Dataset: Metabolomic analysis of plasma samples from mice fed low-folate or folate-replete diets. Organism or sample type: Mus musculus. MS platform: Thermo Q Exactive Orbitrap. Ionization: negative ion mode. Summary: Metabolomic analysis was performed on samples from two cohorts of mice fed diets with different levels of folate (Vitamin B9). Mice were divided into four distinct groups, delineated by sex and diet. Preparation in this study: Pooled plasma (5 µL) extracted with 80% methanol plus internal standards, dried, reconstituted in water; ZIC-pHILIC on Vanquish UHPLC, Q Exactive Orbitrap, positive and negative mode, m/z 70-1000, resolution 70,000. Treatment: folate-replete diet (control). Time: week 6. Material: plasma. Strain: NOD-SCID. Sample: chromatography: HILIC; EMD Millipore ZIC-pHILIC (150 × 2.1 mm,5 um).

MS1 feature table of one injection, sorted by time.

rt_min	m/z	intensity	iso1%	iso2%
8.30	255.954	6.3e4	-	-
8.30	354.050	4.3e4	-	-
8.30	257.952	4.2e4	-	-
8.32	173.082	9.4e4	-	-
8.32	807.109	9.2e4	-	-
8.32	359.099	7.4e4	-	-
8.32	166.963	7.4e4	-	-
8.32	199.000	6.9e4	-	-
8.32	329.125	6.6e4	-	-
8.32	740.014	6.3e4	-	-
8.32	396.972	5.1e4	-	-
8.32	739.850	4.8e4	-	-
8.32	231.088	3.9e4	-	-
8.34	167.014	3.0e5	-	-
8.34	195.051	2.9e5	-	-
8.34	152.996	8.8e4	-	-
8.34	167.033	7.5e4	-	-
8.34	379.014	7.3e4	-	-
8.34	183.016	7.1e4	-	-
8.34	229.072	6.7e4	-	-
8.34	160.062	4.7e4	-	-
8.34	448.932	4.7e4	-	-
8.34	363.080	4.0e4	-	-
8.34	400.092	3.6e4	-	-
8.35	228.088	3.0e5	11	-
8.35	359.049	1.0e5	-	-
8.35	247.784	8.0e4	-	-
8.35	251.780	8.0e4	-	-
8.35	338.053	7.6e4	-	-
8.35	204.977	6.7e4	-	-
8.35	373.006	5.3e4	-	-
8.35	248.060	3.8e4	-	-
8.37	182.032	2.4e5	-	-
8.37	249.783	1.4e5	-	-
8.37	807.200	1.2e5	-	-
8.37	888.021	1.1e5	-	-
8.37	258.782	9.6e4	-	-
8.37	133.014	7.0e4	-	-
8.37	444.961	5.7e4	-	-
8.37	139.026	5.2e4	-	-
8.37	299.025	4.1e4	-	-
8.37	307.036	3.7e4	-	-
8.37	256.785	3.6e4	-	-
8.39	166.014	4.5e5	-	-
8.39	167.852	3.6e5	-	-
8.39	171.848	1.7e5	-	-
8.39	124.015	1.7e5	-	-
8.39	413.072	1.4e5	-	-
8.39	378.110	9.9e4	-	-
8.39	165.006	8.8e4	-	-
8.39	369.030	8.6e4	-	-
8.39	333.070	6.4e4	-	-
8.39	739.931	5.8e4	-	-
8.39	379.031	5.8e4	-	-
8.39	558.137	4.3e4	-	-
8.39	219.012	3.7e4	-	-
8.41	347.048	4.3e5	-	-
8.41	211.002	2.0e5	-	-
8.41	267.748	1.8e5	-	-
8.41	163.025	1.7e5	-	-
8.41	269.746	1.4e5	-	-
8.41	103.004	1.2e5	-	-
8.41	327.057	9.4e4	-	-
8.41	888.222	8.4e4	-	-
8.41	226.761	8.4e4	-	-
8.41	346.081	7.9e4	-	-
8.41	265.750	7.2e4	-	-
8.41	331.054	7.1e4	-	-
8.41	308.707	7.0e4	-	-
8.41	306.707	7.0e4	-	-
8.41	308.996	5.4e4	-	-
8.41	273.948	4.5e4	-	-
8.41	284.983	4.4e4	-	-
8.41	207.051	3.6e4	-	-
8.43	223.799	4.1e5	-	-
8.43	221.801	3.5e5	-	-
8.43	224.763	3.3e5	-	-
8.43	368.125	2.3e5	-	-
8.43	225.796	2.3e5	-	-
8.43	334.992	2.1e5	-	-
8.43	220.767	2.1e5	-	-
8.43	127.898	1.9e5	-	-
8.43	179.019	1.7e5	-	-
8.43	325.041	1.5e5	-	-
8.43	182.811	1.2e5	-	-
8.43	807.291	1.2e5	-	-
8.43	888.122	8.1e4	-	-
8.43	353.038	7.6e4	-	-
8.43	986.579	6.9e4	-	-
8.43	227.794	6.6e4	-	-
8.43	548.152	6.4e4	-	-
8.43	304.708	5.8e4	-	-
8.43	216.998	5.7e4	-	-
8.43	352.657	5.1e4	-	-
8.43	345.070	3.6e4	-	-
8.45	325.095	4.3e5	9	-
8.45	181.072	3.6e5	9	-
8.45	97.004	2.7e5	-	-
8.45	248.946	2.7e5	-	-
8.45	332.126	1.5e5	22	-
